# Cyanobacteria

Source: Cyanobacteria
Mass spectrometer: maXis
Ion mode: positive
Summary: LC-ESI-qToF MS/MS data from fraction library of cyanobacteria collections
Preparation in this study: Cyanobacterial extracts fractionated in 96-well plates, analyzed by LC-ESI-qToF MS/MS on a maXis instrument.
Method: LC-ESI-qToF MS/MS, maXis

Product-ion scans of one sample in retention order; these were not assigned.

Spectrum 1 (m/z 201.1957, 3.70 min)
122.0565 1282
122.0943 408
130.9766 499
134.9815 441
139.1101 383
142.0789 491
143.0461 374
145.0406 366
147.1190 424
154.0486 491
156.9696 358
159.9425 349
160.0054 358
160.0967 358
162.0968 507
162.9773 358
163.1094 474
164.1176 383
167.0715 507
169.0806 358
169.0982 374
176.9841 574
178.1066 940
180.0875 424
181.1200 349
182.0640 424
191.0121 366
201.1963 9999

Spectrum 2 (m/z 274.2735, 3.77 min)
93.9763 385
105.0732 462
119.0869 547
129.0567 370
133.1081 631
141.9769 362
142.0765 362
145.1030 770
147.0804 731
147.1186 408
159.1187 385
161.0951 370
161.1303 593
176.9444 423
189.1325 362
193.0116 385
201.1306 346
203.1006 377
208.1342 439
213.1663 654
231.1255 377
231.1721 623
236.0948 346
237.1143 354
240.1489 354
241.1770 370
256.1722 454
274.2735 9999

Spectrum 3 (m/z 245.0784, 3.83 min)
110.9744 491
119.0977 582
135.0231 536
135.1156 491
140.1441 1039
145.1029 559
151.1512 434
154.9603 456
165.0725 559
165.9841 502
173.0791 479
174.9458 468
175.1196 468
179.0207 594
187.1096 479
202.0206 514
202.0517 502
203.1040 731
203.9403 468
205.0873 525
210.1893 445
211.1600 479
212.0111 594
226.1736 479
233.7580 468
235.1294 559
243.1313 491
245.0786 9999

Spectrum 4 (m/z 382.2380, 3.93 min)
106.0629 655
123.1123 561
148.0721 1163
149.1027 601
189.0256 548
204.1422 588
211.1454 561
216.0964 548
226.0986 588
236.0274 548
245.1151 588
246.1133 508
249.1356 575
252.1289 521
261.1957 976
262.1886 628
288.2303 1617
295.2070 521
301.2017 588
307.0536 628
313.2083 521
318.2424 2486
319.2493 856
338.2109 535
347.1267 508
358.2575 842
379.2404 749
382.2385 9999

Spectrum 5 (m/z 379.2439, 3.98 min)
95.0851 1673
145.1054 1714
162.0867 1714
183.1210 2123
207.0989 2163
218.1553 1428
218.9527 1428
226.9526 1919
252.1323 1795
253.1003 1470
255.0927 1999
257.0578 1470
260.1929 1673
288.2317 3632
289.2303 2367
303.1602 1551
303.1880 1592
304.2389 1714
305.2570 1755
313.0854 1632
318.2375 9999
357.1060 1877
364.2081 1632
366.8489 2408
367.2152 1877
377.2224 3960
377.2523 1592
379.2486 4531

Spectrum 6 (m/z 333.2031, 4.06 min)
79.0985 1020
107.9674 909
117.0647 975
129.0679 887
139.1218 975
149.0638 975
151.1267 1020
173.1759 909
179.9032 1241
185.1031 1153
195.0881 998
201.1317 998
212.0516 1020
218.1170 909
233.1680 1153
253.1571 953
254.1317 975
254.2318 1020
277.2161 909
281.0834 1064
292.9449 953
293.2039 953
294.7703 1042
309.1883 975
313.1837 2306
317.2332 931
331.1889 7958
333.2042 9999

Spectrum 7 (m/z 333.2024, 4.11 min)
107.9674 654
109.1037 624
110.1051 654
113.1296 776
119.0869 792
131.0828 853
133.0599 609
133.0989 1263
141.0771 594
149.1028 837
161.0595 715
173.0988 776
177.0900 578
195.1215 669
203.0999 761
206.1233 685
236.9825 837
247.1605 685
255.0545 594
257.9752 1202
265.1847 913
283.9739 639
285.1407 685
293.1140 761
301.1812 609
317.2085 594
331.1861 2710
333.2021 9999

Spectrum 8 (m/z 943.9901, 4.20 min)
95.0482 507
226.9465 507
247.1324 598
298.0840 455
305.1352 455
335.1837 494
340.9546 546
351.2180 559
403.4093 546
409.1903 468
416.0267 533
442.0534 481
460.0851 546
480.5781 468
600.9824 507
601.8805 494
627.4243 728
650.9524 507
693.7137 494
717.4879 780
732.7352 520
769.7290 468
786.9643 468
809.8525 468
820.3134 468
932.2937 663
942.4456 728
943.9919 9999

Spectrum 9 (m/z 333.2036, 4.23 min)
99.1231 494
101.0245 349
107.0491 366
152.9526 349
155.0867 468
163.1119 409
179.0393 749
199.1876 341
211.1137 392
212.1503 434
229.1255 434
233.1377 417
237.1725 520
252.1828 349
257.9792 468
268.0054 417
270.9688 460
288.1413 392
295.1737 383
297.1912 349
300.8842 434
303.1185 366
313.1844 443
315.1933 528
316.2415 375
331.1548 341
331.1848 1456
333.2029 9999

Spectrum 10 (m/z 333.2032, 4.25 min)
109.8952 564
132.0974 472
141.0842 451
149.0955 554
151.0754 461
168.0857 451
186.0576 472
186.0983 431
203.0801 420
205.1188 543
207.0989 523
208.1313 892
218.1259 492
220.1028 472
233.1179 513
235.1295 420
243.1438 441
252.1430 543
255.0641 441
259.1329 472
261.1392 523
268.1163 472
290.1584 461
294.9242 461
300.1769 574
331.1860 1118
331.2997 441
333.2021 9999

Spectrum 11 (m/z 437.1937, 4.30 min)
105.0692 799
110.1018 881
125.0568 861
130.0739 861
143.0818 1025
146.1021 881
179.1140 1168
191.1057 1106
213.1226 942
227.0575 1004
228.0513 901
267.9697 1209
290.8234 901
300.9154 942
304.1799 942
312.1704 881
327.0569 840
345.0166 942
363.1512 984
374.1969 1127
382.7071 820
391.1438 901
406.1644 861
415.2599 1004
421.7009 922
425.2560 861
435.2174 922
437.1943 9999

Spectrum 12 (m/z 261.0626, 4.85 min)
93.0732 731
100.0745 573
101.9508 559
106.0773 659
107.0862 602
111.0814 630
113.0619 731
121.1019 845
123.0837 630
135.1146 960
150.1277 630
160.1313 630
171.0480 702
179.9567 616
180.9723 573
181.1235 1648
182.1285 745
188.1129 659
189.0641 874
193.0254 688
199.1090 630
215.9854 602
219.0940 573
225.0973 716
241.0812 587
242.0556 559
259.2899 759
261.0620 9999
